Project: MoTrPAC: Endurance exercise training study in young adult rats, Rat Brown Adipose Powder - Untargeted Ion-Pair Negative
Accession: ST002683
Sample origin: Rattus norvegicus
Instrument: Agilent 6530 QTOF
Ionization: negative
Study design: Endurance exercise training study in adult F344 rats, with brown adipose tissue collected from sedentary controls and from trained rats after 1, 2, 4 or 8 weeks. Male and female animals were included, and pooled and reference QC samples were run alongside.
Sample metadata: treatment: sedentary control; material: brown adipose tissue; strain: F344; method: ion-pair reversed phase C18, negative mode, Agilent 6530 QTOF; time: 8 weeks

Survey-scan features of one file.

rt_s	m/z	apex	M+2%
897	833.495	3.3e3	-
897	1026.321	3.2e3	-
897	161.093	2.7e3	-
897	483.351	2.4e3	-
897	1018.406	2.3e3	-
898	526.293	7.5e3	-
898	755.211	7.3e3	-
898	528.276	6.5e3	-
898	1001.564	5.7e3	-
898	411.243	4.7e3	-
898	482.349	4.3e3	-
898	840.188	4.3e3	-
898	682.282	4.1e3	-
898	485.325	3.7e3	-
898	986.606	3.4e3	-
898	854.500	2.7e3	-
898	925.168	2.6e3	-
898	1038.473	2.5e3	-
898	812.452	2.3e3	-
899	1114.623	1.1e4	-
899	775.277	9.7e3	-
899	860.253	8.5e3	-
899	1148.654	8.3e3	30
899	684.351	6.8e3	-
899	687.325	6.5e3	-
899	1128.589	5.7e3	-
899	945.231	5.6e3	-
899	1030.210	3.5e3	-
899	1094.558	3.3e3	-
899	455.270	3.0e3	-
899	446.288	2.7e3	-
899	897.481	2.2e3	-
900	653.293	1.0e4	-
900	655.422	8.7e3	-
900	826.222	7.2e3	-
900	543.310	5.9e3	-
900	1143.585	5.2e3	-
900	911.200	3.8e3	-
900	996.178	2.7e3	-
900	977.564	2.6e3	-
901	620.358	7.3e3	-
901	646.234	5.5e3	-
901	1175.599	5.5e3	-
901	546.285	3.8e3	-
901	540.332	3.8e3	-
901	1165.568	3.6e3	-
901	1104.589	3.5e3	-
901	970.354	2.9e3	-
902	558.289	6.2e3	-
902	1080.589	6.1e3	22
902	1097.679	5.5e3	-
902	504.310	5.1e3	-
902	731.211	3.3e3	-
902	386.237	3.1e3	-
902	564.333	2.5e3	-
902	816.190	2.1e3	-
903	921.231	1.1e4	-
903	1006.209	7.8e3	-
903	271.229	6.1e3	-
903	1091.186	4.3e3	-
903	830.503	3.9e3	-
903	1176.163	3.4e3	-
903	533.291	2.6e3	-
903	126.989	2.4e3	-
903	519.366	2.3e3	-
903	748.303	2.2e3	-
903	816.487	2.2e3	-
904	858.533	1.1e4	21
904	496.270	9.4e3	-
904	447.217	6.7e3	-
904	1116.637	4.7e3	-
904	594.270	4.5e3	-
904	943.511	3.9e3	-
904	671.354	3.4e3	-
904	1028.483	2.5e3	-
905	975.499	9.6e3	-
905	433.237	8.1e3	-
905	496.231	6.9e3	-
905	509.155	6.6e3	-
905	1050.320	6.4e3	-
905	604.361	6.0e3	-
905	679.307	5.9e3	68
905	568.253	5.5e3	-
905	251.202	4.3e3	-
905	947.468	3.1e3	-
905	961.487	2.8e3	-
905	554.301	2.3e3	-
906	852.239	9.4e3	-
906	567.289	6.2e3	-
906	937.215	5.6e3	-
906	472.303	4.0e3	-
906	611.271	3.6e3	-
906	1022.193	2.6e3	-
906	409.306	2.4e3	-
906	421.206	2.4e3	-
906	1107.169	2.3e3	-
906	653.229	2.2e3	-
907	631.337	9.8e3	-
907	647.321	7.2e3	-
907	537.256	5.7e3	-
907	628.362	5.0e3	-
907	1092.635	4.0e3	-
907	564.345	3.9e3	45
907	1076.652	3.4e3	-
907	231.943	3.1e3	-
907	464.280	3.0e3	-
907	648.346	2.3e3	-
907	1177.610	2.2e3	-
907	380.228	2.2e3	-
907	571.400	2.1e3	-
908	1052.653	7.0e3	-
908	982.209	6.8e3	-
908	834.533	6.4e3	20
908	639.328	4.8e3	-
908	544.290	4.8e3	-
908	765.469	4.8e3	-
908	1137.630	4.3e3	-
908	636.352	4.2e3	-
908	680.364	3.3e3	-
908	569.318	2.8e3	-
908	919.511	2.7e3	-
908	480.308	2.3e3	-
908	622.235	2.3e3	-
908	1161.630	2.1e3	-
908	820.517	2.1e3	-
909	573.423	6.2e3	-
909	1067.187	4.9e3	-
909	1152.164	4.5e3	-
909	592.325	3.7e3	-
909	457.401	2.9e3	-
910	473.231	8.5e3	-
910	607.262	4.4e3	-
910	367.232	4.2e3	-
910	558.209	2.7e3	-
910	643.186	2.6e3	-
910	574.331	2.4e3	-
910	656.366	2.4e3	-
910	994.940	2.2e3	-
910	934.041	2.1e3	-
911	572.305	6.2e3	-
911	594.133	5.9e3	-
911	679.110	5.4e3	-
911	679.247	5.0e3	-
911	741.809	4.6e3	-
911	297.245	4.6e3	-
911	826.787	3.6e3	-
911	849.066	3.4e3	-
911	764.088	3.2e3	-
911	764.225	3.2e3	-
911	911.764	3.1e3	-
911	849.201	3.0e3	-
911	996.742	2.7e3	-
911	629.244	2.2e3	-
911	591.291	2.2e3	-
912	438.268	1.1e4	-
912	486.877	6.4e3	-
912	470.263	6.1e3	-
912	571.854	5.9e3	-
912	593.304	3.5e3	-
912	730.313	2.8e3	-
912	239.202	2.1e3	-
913	716.257	9.4e3	-
913	502.294	7.8e3	-
913	801.233	7.2e3	-
913	549.320	5.8e3	21
913	526.307	5.7e3	-
913	656.832	5.3e3	-
913	971.190	4.6e3	-
913	401.899	4.6e3	-
913	543.327	4.5e3	-
913	1056.166	3.4e3	-
913	719.274	3.2e3	-
913	692.315	3.2e3	-
913	801.531	3.0e3	-
913	1141.145	2.8e3	-
913	161.093	2.8e3	-
913	461.362	2.5e3	-
913	368.237	2.3e3	-
914	425.258	8.8e3	-
914	648.248	8.7e3	-
914	458.349	7.5e3	-
914	733.226	6.0e3	-
914	838.268	5.8e3	-
914	461.323	5.5e3	25
914	713.352	5.0e3	-
914	886.211	4.8e3	-
914	923.246	4.7e3	-
914	940.624	4.1e3	-
914	205.083	3.8e3	-
914	316.921	3.5e3	-
914	818.205	3.5e3	-
914	923.654	3.5e3	-
914	673.367	3.3e3	-
914	570.324	3.2e3	-
914	568.323	3.2e3	-
914	386.195	3.0e3	-
914	1008.223	2.8e3	-
914	383.221	2.6e3	-
914	903.180	2.5e3	-
914	398.327	2.3e3	-
